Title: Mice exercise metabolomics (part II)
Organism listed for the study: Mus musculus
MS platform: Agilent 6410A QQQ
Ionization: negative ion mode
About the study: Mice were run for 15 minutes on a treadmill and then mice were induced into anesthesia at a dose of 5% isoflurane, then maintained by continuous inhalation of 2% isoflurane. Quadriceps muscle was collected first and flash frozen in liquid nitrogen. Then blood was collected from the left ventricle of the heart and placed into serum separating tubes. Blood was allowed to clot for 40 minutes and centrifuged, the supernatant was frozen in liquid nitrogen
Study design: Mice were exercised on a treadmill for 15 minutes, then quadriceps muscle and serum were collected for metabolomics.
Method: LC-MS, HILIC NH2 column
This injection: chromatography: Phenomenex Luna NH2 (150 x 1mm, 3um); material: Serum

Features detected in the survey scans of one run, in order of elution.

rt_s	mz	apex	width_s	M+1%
359	416.761	9.9e2	12	-
360	121.033	1.4e3	10	-
360	171.103	1.0e3	6	-
360	221.081	8.7e2	7	-
361	894.493	2.9e3	32	49
361	241.220	9.3e2	17	-
361	129.058	9.1e2	9	-
361	112.054	8.2e2	12	-
362	842.589	2.0e3	34	-
362	235.183	1.5e3	46	-
363	893.492	2.8e3	31	-
363	840.567	2.2e3	31	-
364	280.982	8.6e2	4	-
365	908.466	1.6e3	23	48
365	136.034	1.3e3	23	-
365	201.117	8.3e2	13	-
365	544.966	8.0e2	75	-
366	872.488	1.3e3	35	-
366	843.596	1.2e3	31	-
366	914.470	1.1e3	33	-
366	179.056	9.1e2	15	-
367	121.033	7.8e2	7	-
368	852.483	1.3e3	13	48
368	230.989	1.2e3	14	-
368	148.045	1.1e3	15	-
369	171.012	1.6e3	29	-
370	261.060	2.5e3	20	-
370	694.956	9.2e2	132	-
371	121.031	1.0e3	43	-
372	816.572	2.8e3	19	50
372	815.559	2.0e3	17	-
372	645.303	1.7e3	19	34
375	868.488	1.1e3	23	54
375	870.498	8.7e2	17	-
375	803.562	7.9e2	11	-
376	193.054	2.3e3	62	-
376	82.955	1.4e3	12	-
376	280.984	1.1e3	12	-
376	802.561	8.7e2	19	-
376	201.113	8.3e2	12	-
377	128.035	1.2e3	13	-
377	180.990	9.9e2	23	-
377	657.286	8.8e2	9	-
377	793.520	7.9e2	14	-
378	828.481	2.0e3	14	58
378	129.093	9.4e2	18	-
379	864.460	1.9e3	13	53
379	131.058	1.8e3	52	-
379	772.549	1.8e3	15	66
381	144.110	8.3e2	14	-
381	225.086	8.2e2	7	-
382	643.290	3.2e3	16	35
382	126.906	1.9e3	11	-
382	895.511	9.8e2	15	-
382	862.486	9.3e2	15	53
383	846.510	2.8e3	28	-
383	379.086	1.1e3	22	-
383	159.106	1.1e3	9	-
384	783.502	1.8e3	15	-
384	227.203	1.3e3	34	-
384	215.033	1.1e3	25	-
384	287.224	9.7e2	12	-
384	284.269	9.7e2	60	-
384	209.069	9.0e2	27	-
384	444.975	9.0e2	50	-
384	701.513	9.0e2	16	46
385	894.507	1.4e3	12	-
385	128.037	1.2e3	27	-
385	265.149	8.1e2	58	-
385	349.188	7.9e2	10	-
385	430.975	7.8e2	61	-
386	847.508	1.4e3	14	-
386	199.806	1.1e3	52	-
386	215.037	9.9e2	7	-
386	804.487	8.7e2	19	57
386	323.197	8.6e2	10	-
387	782.498	3.7e3	15	-
387	774.530	3.2e3	12	47
387	177.041	1.0e3	14	-
387	380.979	9.1e2	51	-
388	870.519	9.2e2	16	-
388	744.953	8.4e2	148	-
389	644.958	9.2e2	35	-
389	806.990	8.5e2	12	-
390	784.514	3.7e3	15	45
390	339.035	2.1e3	24	23
390	844.495	1.1e3	19	-
391	201.114	3.8e3	11	-
391	129.057	2.2e3	21	-
391	230.987	1.4e3	65	-
391	265.148	1.4e3	19	-
392	597.305	2.9e3	13	29
392	171.135	2.2e3	12	-
392	331.248	1.2e3	15	-
392	327.216	9.2e2	20	-
392	190.015	8.7e2	17	-
393	762.525	3.4e3	14	33
393	744.519	1.5e3	11	49
393	847.523	1.4e3	13	-
393	188.020	1.1e3	27	-
393	885.546	8.7e2	62	-
393	250.045	8.0e2	9	-
394	110.978	1.7e3	11	-
394	868.505	8.2e2	12	-
394	367.226	7.9e2	14	-
395	330.192	3.1e3	13	-
395	274.053	1.8e3	34	-
396	133.993	1.3e3	9	-
397	452.136	3.0e3	11	34
397	488.112	2.6e3	10	22
397	263.056	1.8e3	36	-
397	199.171	1.2e3	92	-
398	758.497	3.4e3	13	46
398	595.292	1.1e3	15	42
398	806.987	8.4e2	45	-
398	326.030	8.3e2	25	-
399	1195.733	2.0e3	13	62
399	276.051	8.3e2	19	-
400	345.090	1.4e3	33	25
400	280.986	1.2e3	20	-
400	327.027	9.7e2	32	-
400	316.063	9.6e2	30	-
400	329.097	8.4e2	26	-
401	208.936	2.8e3	30	-
401	403.232	1.2e3	20	32
401	194.908	1.1e3	32	-
402	571.289	2.9e3	13	33
402	271.088	1.1e3	46	-
402	844.515	1.0e3	10	-
403	820.515	3.6e3	14	49
403	802.560	1.8e3	13	45
403	194.906	1.5e3	14	-
403	261.129	8.0e2	13	-
404	208.072	1.9e3	58	-
404	325.028	1.9e3	32	-
404	734.497	1.7e3	12	51
404	663.320	1.4e3	12	43
404	209.068	9.1e2	12	-
404	572.288	8.2e2	14	-
405	172.958	2.9e3	103	-
405	270.208	2.4e3	11	26
405	248.045	2.1e3	35	-
406	232.925	1.3e3	4	-
406	330.081	1.2e3	23	-
406	329.094	1.0e3	9	-
406	124.008	7.8e2	38	-
407	337.125	1.1e3	9	-
407	503.257	1.1e3	12	-
407	330.980	8.2e2	32	-
408	417.074	1.3e3	52	-
408	137.025	7.9e2	9	-
409	210.933	1.6e3	23	-
409	286.908	8.9e2	9	-
409	275.107	8.2e2	8	-
410	171.140	1.9e3	13	20
410	304.058	1.1e3	24	-
410	146.086	1.1e3	14	-
410	483.122	8.8e2	29	-
410	389.209	8.7e2	8	-
410	268.192	7.8e2	8	-
411	175.094	3.9e3	8	-
411	208.030	1.3e3	9	-
411	267.223	8.4e2	39	-
411	389.215	8.3e2	17	-
412	195.812	1.8e3	60	-
412	1167.693	8.4e2	14	73
413	494.971	9.1e2	106	-
413	211.068	8.5e2	45	-
414	160.843	8.1e2	69	-
415	210.008	1.3e3	12	-
417	159.104	2.2e3	10	-
417	330.073	1.9e3	14	-
417	566.158	1.3e3	8	-
417	146.966	1.1e3	7	-
418	982.994	3.1e3	16	22
418	315.175	1.8e3	14	22
418	119.948	8.1e2	9	-
419	187.099	1.1e3	22	-
419	121.033	8.3e2	12	-
420	193.055	2.7e3	81	-
420	227.205	1.0e3	18	-
420	170.083	8.6e2	8	-
421	157.088	1.5e3	8	-
421	205.107	7.9e2	11	-
422	171.138	2.0e3	21	-
422	215.102	9.4e2	9	-
422	269.082	7.8e2	22	-
423	271.084	1.1e3	6	-
423	340.224	8.5e2	23	-
424	199.980	1.4e3	11	-
424	177.042	1.1e3	41	-
425	154.947	1.6e3	86	-
425	256.192	1.4e3	8	-
425	227.201	1.1e3	25	-
425	263.060	1.1e3	10	-
425	1166.649	9.9e2	12	-
425	155.001	8.4e2	8	-
425	181.074	7.9e2	8	-
425	94.927	7.9e2	7	-
426	201.976	1.0e3	6	-
